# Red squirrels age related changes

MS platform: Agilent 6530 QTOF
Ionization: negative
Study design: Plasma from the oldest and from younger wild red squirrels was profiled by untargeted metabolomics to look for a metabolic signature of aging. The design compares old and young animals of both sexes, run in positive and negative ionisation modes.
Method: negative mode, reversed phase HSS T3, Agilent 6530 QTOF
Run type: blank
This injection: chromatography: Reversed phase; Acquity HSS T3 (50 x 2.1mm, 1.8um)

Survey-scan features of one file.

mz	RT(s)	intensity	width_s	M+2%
507.224	1296	2.4e4	5	7
527.194	1297	1.5e4	4	27
447.275	1298	2.1e4	4	-
512.300	1299	2.7e5	4	5
502.271	1299	3.9e4	4	34
580.287	1299	1.7e4	4	9
979.599	1299	9.4e3	3	16
432.312	1300	1.3e4	4	-
586.316	1301	1.5e4	3	8
271.228	1301	1.5e4	4	-
311.223	1302	1.1e5	4	3
437.291	1302	7.4e4	4	5
333.205	1302	1.1e4	4	-
538.315	1304	3.7e4	5	-
527.195	1304	1.8e4	4	9
659.145	1304	1.6e4	4	14
116.928	1304	1.4e4	157	-
223.170	1305	1.1e4	3	-
298.156	1305	1.3e4	19	-
463.307	1306	1.5e4	3	11
487.327	1306	1.4e4	4	-
297.153	1307	6.2e4	21	-
295.227	1307	1.3e4	4	-
459.273	1308	1.1e4	3	-
391.286	1308	1.3e5	3	5
562.316	1308	5.4e4	6	7
427.262	1308	2.1e4	3	35
552.287	1308	9.3e3	6	38
453.322	1309	2.0e4	4	-
431.316	1309	1.8e4	4	11
586.316	1310	1.0e5	4	8
378.242	1310	7.6e4	4	3
343.228	1310	1.9e4	11	7
576.287	1310	1.5e4	4	37
199.170	1310	2.8e4	4	-
474.263	1310	1.1e4	5	-
449.255	1311	1.0e5	4	5
498.264	1312	1.7e4	3	-
526.314	1312	1.7e4	3	-
297.242	1313	5.5e4	7	3
538.317	1314	2.9e5	4	6
528.288	1314	4.2e4	5	40
606.303	1314	1.8e4	4	8
271.228	1316	9.2e3	3	-
319.229	1316	1.5e5	3	-
321.242	1316	1.7e4	5	-
355.205	1316	1.5e4	3	41
387.216	1316	1.2e4	4	-
453.323	1317	2.4e4	3	8
475.307	1317	2.7e4	4	-
429.301	1317	2.6e4	3	-
345.243	1317	9.1e3	6	-
481.352	1319	9.4e3	6	-
564.332	1320	5.5e5	4	6
554.303	1320	7.0e4	4	36
632.318	1320	2.8e4	3	9
249.150	1320	9.1e3	3	-
526.316	1322	1.1e5	4	8
588.332	1322	1.4e5	3	7
476.279	1322	7.0e4	3	-
612.330	1322	2.3e4	3	9
317.212	1322	2.0e4	3	-
578.302	1322	1.9e4	3	34
516.287	1322	1.5e4	3	40
380.257	1323	9.8e3	5	-
500.279	1324	7.0e4	3	5
100.934	1324	2.7e4	47	-
524.280	1324	2.4e4	3	-
144.923	1324	1.0e4	44	-
130.944	1325	3.6e4	48	6
313.238	1326	1.2e4	3	-
297.243	1326	2.9e4	5	-
632.318	1327	2.8e4	3	8
225.186	1327	2.6e4	3	-
554.302	1327	8.7e4	4	36
564.332	1328	1.0e6	4	6
504.310	1328	1.2e4	4	-
588.332	1329	2.4e5	4	7
612.330	1329	3.4e4	4	9
578.302	1329	1.7e4	5	38
341.212	1329	9.0e3	3	-
476.279	1330	3.7e5	3	4
995.610	1330	2.9e4	4	18
500.279	1330	2.2e5	3	5
524.279	1330	9.8e4	3	6
249.185	1330	1.1e4	5	-
971.610	1331	1.7e4	3	18
295.228	1331	1.3e4	3	-
540.332	1331	6.4e5	4	5
530.302	1331	6.4e4	4	36
225.185	1331	9.4e3	4	-
608.318	1332	2.0e4	4	9
452.279	1332	2.2e4	3	-
552.331	1332	1.6e4	4	-
299.259	1333	5.4e4	7	3
367.246	1333	9.4e3	7	-
590.347	1334	3.9e4	3	8
385.262	1335	9.0e3	3	-
130.944	1335	3.7e4	6	4
100.934	1335	2.6e4	6	-
608.319	1337	2.5e4	3	-
614.346	1337	1.4e4	3	9
530.303	1337	8.8e4	7	35
365.269	1337	1.7e4	4	-
540.332	1338	1.3e6	5	6
480.311	1338	1.5e4	6	-
526.294	1339	2.3e4	3	8
452.279	1339	1.9e5	3	4
400.214	1339	1.9e4	3	4
275.201	1340	1.5e4	4	-
947.611	1340	1.4e4	3	17
478.295	1340	3.0e4	3	-
590.348	1341	1.1e5	3	7
502.295	1341	2.1e4	3	-
580.318	1341	1.2e4	3	35
251.201	1342	2.0e4	3	3
481.351	1342	1.3e4	4	-
365.269	1343	1.2e4	3	-
614.346	1343	1.4e4	3	16
116.928	1343	1.1e4	21	-
526.296	1344	1.0e4	3	-
634.334	1345	2.7e4	6	10
556.319	1345	7.8e4	6	37
566.348	1346	8.3e5	5	6
478.295	1346	2.1e5	3	4
297.243	1348	2.2e4	3	-
271.228	1348	8.7e4	3	-
339.216	1348	1.1e4	3	-
748.549	1349	1.4e4	3	22
467.372	1349	1.1e4	10	-
227.202	1350	1.9e5	3	2
524.337	1350	6.7e4	3	-
295.190	1350	3.4e4	3	-
538.335	1350	2.0e4	3	-
483.369	1350	1.8e4	6	-
273.208	1350	1.7e4	3	-
327.127	1350	1.7e4	3	-
477.392	1350	1.4e4	2	-
514.309	1350	1.1e4	3	-
573.492	1350	1.0e4	3	12
346.101	1350	1.0e4	3	-
539.346	1350	9.0e3	2	-
436.285	1350	5.9e4	3	-
616.363	1350	1.3e4	3	13
554.347	1351	1.0e5	3	-
544.317	1351	1.5e4	3	-
389.254	1351	9.6e3	3	-
301.218	1353	2.0e5	3	3
516.323	1353	1.4e4	3	-
337.192	1353	1.1e4	3	-
277.218	1353	4.3e5	4	2
526.352	1353	7.7e4	3	-
345.205	1353	2.9e4	4	-
377.143	1353	2.2e4	3	-
592.363	1353	2.0e4	4	-
577.424	1353	1.3e4	3	-
609.490	1353	1.3e4	4	20
638.366	1353	1.2e4	3	-
396.117	1353	1.2e4	3	39
758.571	1353	1.2e4	2	-
485.383	1353	1.1e4	5	-
437.328	1354	1.4e4	5	-
517.389	1354	2.7e4	4	-
465.358	1355	2.6e4	7	-
509.384	1355	1.2e4	8	-
568.363	1356	2.1e5	3	6
391.288	1356	4.2e4	23	26
462.301	1356	2.5e4	4	-
636.354	1356	1.5e4	3	-
558.334	1356	3.2e4	3	36
417.301	1356	1.0e4	5	-
480.310	1357	2.1e4	3	-
776.581	1357	2.0e4	2	-
253.218	1357	3.8e5	3	2
311.169	1357	9.5e4	13	10
321.205	1357	4.2e4	3	-
353.143	1357	2.2e4	4	10
529.423	1357	2.1e4	3	-
590.365	1357	1.9e4	3	-
299.223	1357	1.7e4	3	-
372.117	1357	1.7e4	3	33
599.508	1357	1.5e4	4	15
585.492	1357	1.5e4	4	19
381.260	1357	1.1e4	12	-
591.376	1357	1.1e4	3	-
634.390	1357	1.1e4	4	-
130.944	1358	3.8e4	14	-
100.934	1358	2.5e4	15	-
542.339	1358	9.7e3	3	39
552.369	1359	5.6e4	3	7
367.247	1359	1.3e4	12	41
489.359	1359	2.1e4	5	-
558.335	1361	6.1e4	4	36
636.351	1361	2.6e4	4	9
431.317	1361	9.6e3	4	-
568.364	1361	7.7e5	4	6
480.311	1362	2.3e5	3	4
241.217	1362	1.6e4	3	-
850.597	1363	3.0e4	2	18
659.507	1363	1.1e4	4	21
